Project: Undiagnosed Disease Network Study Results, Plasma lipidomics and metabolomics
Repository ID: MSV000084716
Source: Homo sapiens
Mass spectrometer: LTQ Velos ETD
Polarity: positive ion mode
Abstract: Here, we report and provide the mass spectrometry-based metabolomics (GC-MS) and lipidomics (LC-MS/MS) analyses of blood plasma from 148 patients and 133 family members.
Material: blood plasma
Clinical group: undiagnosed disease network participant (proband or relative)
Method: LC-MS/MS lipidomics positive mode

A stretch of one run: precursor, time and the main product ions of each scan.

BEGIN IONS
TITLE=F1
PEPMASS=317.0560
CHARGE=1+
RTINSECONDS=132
300.216 32
299.185 84
298.361 7
291.195 6
289.165 49
285.188 13
282.298 6
274.954 50
273.317 6
272.045 5
271.151 54
267.274 5
261.283 5
259.162 23
258.042 7
256.969 100
246.312 12
217.113 6
190.145 5
187.196 5
171.985 4
83.085 6
END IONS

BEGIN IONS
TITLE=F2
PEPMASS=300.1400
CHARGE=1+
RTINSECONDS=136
292.199 9
285.131 7
284.180 4
283.177 100
282.162 75
277.022 9
272.279 8
265.318 7
259.036 25
255.296 20
254.260 18
251.197 5
241.143 9
240.178 16
219.904 6
212.160 8
171.181 5
168.144 6
END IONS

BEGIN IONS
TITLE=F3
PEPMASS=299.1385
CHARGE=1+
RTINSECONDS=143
297.158 8
282.118 18
281.138 100
271.005 36
267.126 16
263.923 16
263.024 15
257.147 9
256.281 20
255.135 11
253.151 8
241.123 34
239.226 57
235.238 9
223.090 9
217.133 11
199.013 47
198.157 8
133.123 10
127.086 8
125.040 7
117.077 56
END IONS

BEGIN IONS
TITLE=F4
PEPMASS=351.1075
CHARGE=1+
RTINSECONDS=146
305.319 20
304.314 22
303.308 8
253.193 6
230.191 4
211.134 42
210.128 68
194.105 12
193.101 71
192.096 100
191.089 31
172.124 8
171.120 23
165.128 10
164.122 36
163.117 38
162.110 7
134.092 6
115.093 5
113.114 6
102.024 5
95.998 5
END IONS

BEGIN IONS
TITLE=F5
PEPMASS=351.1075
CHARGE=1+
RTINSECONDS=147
334.195 8
333.335 88
332.354 57
331.335 13
319.067 9
315.210 10
308.097 7
305.287 43
304.301 22
303.276 9
291.135 7
253.274 8
219.156 12
218.222 9
212.196 9
211.168 100
210.033 83
192.119 9
172.111 6
171.156 12
164.079 14
163.100 23
END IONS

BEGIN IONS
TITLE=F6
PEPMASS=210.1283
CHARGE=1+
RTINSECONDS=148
193.102 45
192.096 100
191.090 28
151.092 7
150.085 18
149.079 5
END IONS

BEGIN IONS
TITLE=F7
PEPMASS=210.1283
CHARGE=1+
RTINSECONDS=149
193.076 49
192.074 100
191.082 28
END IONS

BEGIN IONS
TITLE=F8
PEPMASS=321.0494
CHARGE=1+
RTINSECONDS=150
303.192 16
277.100 28
194.995 100
END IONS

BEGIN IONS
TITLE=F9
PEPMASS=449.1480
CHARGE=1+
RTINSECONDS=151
393.086 100
337.023 56
273.065 7
260.992 12
254.092 8
177.067 73
128.953 4
END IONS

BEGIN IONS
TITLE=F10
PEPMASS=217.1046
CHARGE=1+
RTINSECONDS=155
199.941 10
199.151 28
198.123 10
189.094 9
185.119 18
184.210 7
175.220 9
171.199 4
158.013 9
156.947 21
156.135 100
155.179 11
146.893 6
144.029 8
135.082 6
121.103 11
END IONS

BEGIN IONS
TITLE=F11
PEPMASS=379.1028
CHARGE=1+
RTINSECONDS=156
370.742 96
362.237 35
361.246 96
347.239 56
345.259 12
343.254 36
337.348 30
333.235 16
321.157 100
319.275 32
301.221 28
297.086 17
292.261 12
287.276 75
269.310 34
251.869 12
249.216 12
226.152 10
219.247 12
181.019 14
175.202 10
164.936 11
END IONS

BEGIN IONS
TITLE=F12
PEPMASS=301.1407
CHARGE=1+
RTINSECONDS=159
283.108 23
272.147 5
255.113 100
245.078 5
241.098 9
128.954 7
END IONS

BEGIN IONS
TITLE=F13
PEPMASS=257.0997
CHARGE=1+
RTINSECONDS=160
240.098 7
239.234 57
229.105 18
225.140 9
215.044 7
214.128 16
212.147 7
211.121 27
198.207 7
186.220 5
175.096 15
169.179 4
159.033 100
143.059 5
126.114 7
125.063 6
117.146 35
END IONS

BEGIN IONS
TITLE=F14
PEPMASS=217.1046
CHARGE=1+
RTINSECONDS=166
203.110 14
200.068 9
199.220 49
193.853 8
183.922 4
175.963 5
173.121 65
171.108 7
161.040 6
158.076 33
157.146 4
156.152 100
155.110 28
143.065 11
135.167 7
132.144 11
129.114 20
119.990 9
115.119 6
107.062 6
END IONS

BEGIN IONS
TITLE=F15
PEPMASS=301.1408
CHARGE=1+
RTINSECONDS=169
301.143 100
284.111 1
283.108 2
272.147 2
256.115 1
255.113 12
245.079 1
241.096 1
240.232 1
128.953 3
END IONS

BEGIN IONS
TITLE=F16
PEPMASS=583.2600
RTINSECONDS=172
566.210 11
565.193 11
540.140 5
539.282 9
522.975 7
501.095 7
299.057 52
298.006 6
297.049 100
296.021 17
295.009 10
END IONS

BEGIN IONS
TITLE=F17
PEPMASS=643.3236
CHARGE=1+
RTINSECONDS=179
585.307 100
584.688 14
END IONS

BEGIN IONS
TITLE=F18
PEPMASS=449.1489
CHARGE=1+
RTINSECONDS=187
449.150 20
393.086 100
351.185 5
337.024 56
260.992 10
END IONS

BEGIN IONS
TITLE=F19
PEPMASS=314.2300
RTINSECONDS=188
297.177 5
255.168 100
153.111 11
135.139 4
85.034 16
END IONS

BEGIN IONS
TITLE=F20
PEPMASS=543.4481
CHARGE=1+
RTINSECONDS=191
526.639 5
501.252 10
497.274 4
495.532 4
483.244 13
462.024 4
455.248 5
453.369 47
436.342 16
435.359 33
418.339 6
417.350 8
378.962 6
228.192 4
227.212 100
226.180 6
210.185 74
209.200 5
164.920 7
128.953 14
END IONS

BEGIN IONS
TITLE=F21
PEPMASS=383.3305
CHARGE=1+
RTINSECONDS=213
366.325 17
365.314 100
358.339 6
351.418 5
348.071 5
341.290 11
339.157 6
325.158 11
323.178 13
303.244 11
301.047 11
285.213 6
271.149 9
267.292 5
255.269 6
253.217 9
239.285 5
207.246 7
163.158 14
157.108 6
149.124 6
144.970 5
END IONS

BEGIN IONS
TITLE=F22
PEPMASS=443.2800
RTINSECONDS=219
425.255 47
397.331 38
283.213 4
269.194 100
END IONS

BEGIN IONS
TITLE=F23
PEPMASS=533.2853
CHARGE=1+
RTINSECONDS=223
525.054 45
516.435 29
515.174 59
501.178 100
498.390 7
497.431 6
491.494 7
490.849 9
489.070 11
475.195 21
473.261 22
469.344 64
451.044 25
448.067 10
446.414 40
443.242 15
442.117 6
416.141 6
413.118 6
403.324 8
369.018 11
343.205 6
END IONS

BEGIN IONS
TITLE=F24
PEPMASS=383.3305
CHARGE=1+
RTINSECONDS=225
366.264 12
365.279 100
351.331 5
347.232 7
341.850 5
339.154 13
327.158 10
325.322 12
323.238 15
301.071 5
298.990 5
253.208 7
243.262 6
229.192 7
213.113 7
211.237 6
191.212 6
175.152 9
163.180 18
161.143 6
157.174 13
145.169 5
END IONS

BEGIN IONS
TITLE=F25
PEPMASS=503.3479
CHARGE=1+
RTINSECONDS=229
503.342 55
482.804 9
430.695 8
364.181 8
362.929 16
338.967 61
329.852 8
284.157 7
280.262 14
277.039 8
265.882 10
265.272 29
264.269 100
262.980 22
251.732 9
218.257 9
216.971 9
201.970 8
164.921 22
138.009 10
128.953 31
104.888 8
END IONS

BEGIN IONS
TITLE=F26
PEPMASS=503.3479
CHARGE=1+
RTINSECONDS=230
486.497 27
485.470 48
484.842 14
480.888 6
472.032 6
467.373 5
460.810 8
459.255 13
457.520 9
445.178 14
443.275 29
441.413 10
421.009 100
418.137 11
416.191 25
413.367 23
411.416 8
401.277 5
331.304 7
309.354 6
281.207 10
280.272 10
END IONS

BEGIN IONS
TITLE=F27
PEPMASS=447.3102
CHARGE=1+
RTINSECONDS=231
430.304 4
412.292 8
274.225 100
273.221 46
256.214 45
255.211 19
END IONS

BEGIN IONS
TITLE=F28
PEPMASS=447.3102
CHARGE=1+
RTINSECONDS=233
430.254 24
412.223 11
402.239 26
274.164 100
273.173 46
256.159 15
255.122 7
END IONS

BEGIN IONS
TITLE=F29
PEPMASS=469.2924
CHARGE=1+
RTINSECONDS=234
452.394 24
451.329 100
450.358 6
433.293 5
423.388 5
411.243 5
409.191 6
407.375 11
387.012 6
286.273 4
179.058 27
END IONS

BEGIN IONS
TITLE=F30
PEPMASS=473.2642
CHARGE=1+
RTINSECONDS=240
456.199 11
455.348 100
441.115 26
437.424 21
436.822 15
429.043 22
427.488 8
423.218 7
417.212 39
415.187 36
414.095 21
413.103 45
409.156 13
401.209 7
391.209 21
361.193 15
357.280 8
299.189 20
281.223 7
271.289 11
164.981 9
156.981 7
END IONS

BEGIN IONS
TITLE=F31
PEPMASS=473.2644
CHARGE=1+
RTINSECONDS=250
455.372 38
441.442 12
437.270 50
417.949 10
417.269 69
415.105 100
412.926 49
387.281 23
385.112 12
377.360 6
371.269 8
358.105 16
356.997 41
353.102 24
350.123 8
329.028 14
315.167 10
301.240 6
279.291 7
247.020 16
204.185 21
157.182 6
END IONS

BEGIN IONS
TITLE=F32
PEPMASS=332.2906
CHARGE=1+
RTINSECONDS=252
318.264 8
315.271 48
314.118 100
304.007 9
301.342 13
297.146 25
291.095 27
290.315 34
276.072 5
274.870 17
274.259 11
272.996 7
272.045 17
247.209 18
243.189 16
231.146 9
213.098 19
208.174 13
204.079 17
195.095 14
178.113 8
END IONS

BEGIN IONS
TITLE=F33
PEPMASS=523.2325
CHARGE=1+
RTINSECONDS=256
505.507 30
504.540 73
490.725 5
487.358 7
480.733 5
466.330 5
465.320 100
464.664 9
463.171 28
439.081 6
438.257 9
425.005 6
414.176 5
403.164 6
385.417 7
383.276 5
285.233 4
265.240 6
123.136 7
END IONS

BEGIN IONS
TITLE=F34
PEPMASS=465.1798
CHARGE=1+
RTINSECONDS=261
433.152 92
409.121 100
408.201 6
387.194 60
END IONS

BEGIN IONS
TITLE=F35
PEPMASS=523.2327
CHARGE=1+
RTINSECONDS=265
465.165 100
463.868 6
463.068 7
441.210 6
END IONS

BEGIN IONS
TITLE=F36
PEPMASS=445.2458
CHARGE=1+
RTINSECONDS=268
429.011 60
427.387 42
426.687 4
409.311 28
399.268 33
387.128 15
385.085 14
363.056 13
315.150 5
305.044 4
297.267 5
271.300 100
220.984 5
END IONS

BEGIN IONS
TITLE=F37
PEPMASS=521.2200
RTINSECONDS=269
503.509 40
502.493 100
280.293 5
264.297 18
END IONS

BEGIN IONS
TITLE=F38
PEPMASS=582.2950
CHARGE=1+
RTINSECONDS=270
495.190 100
439.128 82
369.182 25
313.119 11
283.109 5
195.042 29
END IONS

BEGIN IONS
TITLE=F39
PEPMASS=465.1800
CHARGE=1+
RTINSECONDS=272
465.180 21
447.170 6
433.154 100
409.117 35
408.106 4
387.193 59
377.092 40
369.183 15
331.131 97
321.029 6
313.120 4
245.094 11
189.031 5
181.026 5
165.031 6
117.010 6
END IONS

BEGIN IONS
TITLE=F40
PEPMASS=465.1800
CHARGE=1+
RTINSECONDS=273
433.119 100
409.074 59
408.096 6
387.135 64
331.089 5
END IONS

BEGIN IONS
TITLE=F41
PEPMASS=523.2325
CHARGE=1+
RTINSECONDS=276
517.690 9
515.020 6
506.203 5
505.310 15
504.529 26
491.403 17
487.317 7
477.934 4
471.690 6
467.172 5
465.129 100
464.310 9
463.040 30
459.727 5
441.229 21
435.214 6
422.215 7
387.100 5
385.198 6
266.305 4
265.279 4
END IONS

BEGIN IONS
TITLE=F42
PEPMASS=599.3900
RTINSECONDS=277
499.250 46
467.279 15
459.297 4
385.187 20
302.110 12
298.118 100
216.032 33
184.092 55
END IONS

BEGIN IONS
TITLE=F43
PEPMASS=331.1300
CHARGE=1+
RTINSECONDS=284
313.173 15
275.015 100
230.990 44
226.982 12
181.031 7
174.994 70
101.072 6
83.113 8
END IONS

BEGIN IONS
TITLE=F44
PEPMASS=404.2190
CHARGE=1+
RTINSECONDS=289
395.287 6
387.280 23
386.370 26
385.301 7
374.184 5
369.168 15
368.251 11
362.090 8
360.265 10
346.262 100
344.126 23
341.109 8
334.181 7
333.259 7
330.090 5
322.970 12
321.896 5
319.174 11
293.338 8
290.364 6
275.139 5
270.315 5
END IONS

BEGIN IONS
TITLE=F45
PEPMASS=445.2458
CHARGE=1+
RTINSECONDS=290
445.250 25
437.050 9
429.009 100
427.278 98
412.866 11
409.258 37
402.250 10
401.145 19
399.477 10
387.165 36
385.296 40
371.381 13
362.981 57
360.957 14
360.083 12
347.238 20
342.933 9
331.389 14
325.129 15
285.135 16
271.239 34
127.118 11
END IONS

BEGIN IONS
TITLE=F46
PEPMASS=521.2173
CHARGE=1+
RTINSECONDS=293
503.533 56
502.491 100
485.258 4
463.136 5
280.275 5
265.277 5
264.284 15
END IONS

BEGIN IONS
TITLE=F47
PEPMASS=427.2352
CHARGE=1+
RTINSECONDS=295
416.766 4
410.303 9
409.316 100
399.244 5
395.272 8
391.350 21
381.317 10
371.211 9
369.010 42
367.267 17
345.984 4
344.973 52
342.319 6
315.285 6
287.207 15
269.256 69
266.329 7
233.171 5
226.255 4
214.269 4
193.182 4
129.144 9
END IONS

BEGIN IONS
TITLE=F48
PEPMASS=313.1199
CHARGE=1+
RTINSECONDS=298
299.112 8
296.145 10
295.117 19
281.252 9
271.271 9
267.222 5
263.295 5
257.013 100
254.853 5
253.181 8
239.188 8
231.088 6
227.071 10
216.135 5
175.033 32
95.099 4
83.034 40
END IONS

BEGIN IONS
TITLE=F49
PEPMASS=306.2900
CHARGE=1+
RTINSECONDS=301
289.175 45
288.316 23
271.097 5
269.255 12
265.145 4
264.254 22
262.167 38
260.256 14
252.107 13
250.294 15
249.035 4
248.059 6
247.090 14
246.077 16
236.209 14
235.199 5
225.250 6
220.990 100
207.182 35
205.226 5
164.083 8
134.053 7
END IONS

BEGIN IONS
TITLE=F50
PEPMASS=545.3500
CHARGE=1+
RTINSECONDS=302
528.147 19
527.227 35
520.285 6
519.006 12
513.537 9
500.938 5
489.189 6
488.203 14
487.148 50
486.043 7
485.047 25
483.143 17
464.224 11
462.965 19
460.895 13
455.358 12
437.317 20
429.133 5
424.147 5
423.422 100
391.468 35
371.214 7
END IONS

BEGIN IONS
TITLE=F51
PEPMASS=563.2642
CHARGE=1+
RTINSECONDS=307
551.961 4
546.476 7
545.389 27
544.559 15
527.081 11
519.157 13
507.199 100
505.472 27
504.599 13
503.013 31
501.612 4
481.111 14
478.890 8
478.079 12
449.114 5
447.381 5
416.139 13
383.021 4
END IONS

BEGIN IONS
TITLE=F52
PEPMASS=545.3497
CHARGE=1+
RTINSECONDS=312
534.258 6
528.279 8
527.239 47
518.973 8
513.415 6
509.252 13
500.867 13
489.150 8
487.118 27
485.167 23
472.520 6
463.128 18
461.134 9
459.942 6
455.467 10
443.278 8
437.416 6
423.323 100
404.934 5
391.389 20
387.160 7
375.290 6
END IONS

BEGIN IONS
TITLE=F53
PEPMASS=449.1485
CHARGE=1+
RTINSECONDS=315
449.149 35
393.086 100
337.024 54
260.992 25
END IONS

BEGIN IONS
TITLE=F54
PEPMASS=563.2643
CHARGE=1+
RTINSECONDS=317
546.582 12
545.525 88
544.615 41
537.001 23
531.488 15
527.319 22
518.487 23
507.305 87
505.975 24
505.195 100
503.990 13
503.106 66
500.892 12
480.981 46
479.106 57
478.081 27
443.405 15
434.214 15
416.229 27
348.179 14
339.260 18
291.228 13
END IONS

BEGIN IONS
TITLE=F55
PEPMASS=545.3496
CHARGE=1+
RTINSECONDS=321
536.444 16
528.408 43
527.396 70
526.420 26
519.122 24
509.315 34
506.783 20
501.076 29
490.068 20
489.247 17
487.904 21
487.043 54
485.105 100
462.994 49
460.305 28
429.219 15
423.388 39
416.050 18
415.418 21
385.450 17
357.287 15
331.237 19
END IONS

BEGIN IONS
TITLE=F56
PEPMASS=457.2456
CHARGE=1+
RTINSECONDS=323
449.023 4
439.285 100
425.281 7
421.471 5
411.318 8
399.905 4
399.257 45
398.210 9
397.084 27
377.113 5
375.028 18
372.139 18
325.135 5
317.174 6
283.243 12
251.229 5
END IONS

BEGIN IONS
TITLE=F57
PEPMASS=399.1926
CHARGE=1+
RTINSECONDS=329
381.190 14
343.103 36
340.908 4
339.240 7
299.105 100
199.068 14
END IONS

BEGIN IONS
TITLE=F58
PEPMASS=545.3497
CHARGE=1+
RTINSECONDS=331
528.239 15
527.306 100
526.373 20
508.052 14
501.877 16
500.776 52
489.161 23
487.169 84
485.167 46
463.147 24
460.463 31
459.339 20
426.982 16
411.191 14
408.886 14
401.326 14
387.022 26
385.172 24
378.376 14
359.433 30
184.157 22
163.090 14
END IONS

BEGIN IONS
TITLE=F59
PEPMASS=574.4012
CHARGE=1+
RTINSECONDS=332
544.641 6
487.295 14
456.656 6
431.235 70
421.651 6
410.853 18
375.172 100
214.819 5
213.985 10
184.074 13
163.932 6
149.081 6
128.953 15
121.929 5
104.107 10
92.119 5
END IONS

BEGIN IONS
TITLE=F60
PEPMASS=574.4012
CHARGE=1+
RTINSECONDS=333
565.875 4
557.275 26
556.295 42
539.376 7
531.054 7
530.117 6
528.609 5
517.186 12
516.199 5
515.214 25
514.291 15
493.005 23
492.087 8
488.983 19
488.278 4
487.273 100
485.195 17
459.102 6
455.272 8
431.096 42
375.136 7
262.154 7
END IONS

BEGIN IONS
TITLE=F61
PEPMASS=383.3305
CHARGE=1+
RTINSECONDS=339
366.418 15
365.331 100
340.940 6
325.087 8
323.282 15
299.073 5
298.185 9
295.344 6
281.287 5
267.281 6
255.268 7
247.029 8
201.068 4
189.206 8
163.167 20
149.064 5
137.113 5
121.113 5
END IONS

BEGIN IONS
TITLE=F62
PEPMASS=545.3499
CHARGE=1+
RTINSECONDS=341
536.309 33
528.362 13
527.528 100
526.809 25
519.906 13
513.565 14
509.377 11
501.194 16
488.272 12
487.120 35
486.075 46
485.318 28
484.674 16
483.356 8
463.040 34
461.126 31
460.090 17
445.284 67
427.300 10
368.825 10
335.301 21
245.285 12
END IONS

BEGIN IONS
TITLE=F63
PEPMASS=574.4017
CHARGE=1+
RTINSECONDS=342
487.297 19
455.758 6
434.821 6
431.234 66
410.855 14
389.746 5
375.171 100
363.907 5
357.144 7
238.207 5
231.806 6
227.048 6
205.942 5
184.076 6
164.922 7
158.993 6
136.997 6
128.953 12
96.991 5
END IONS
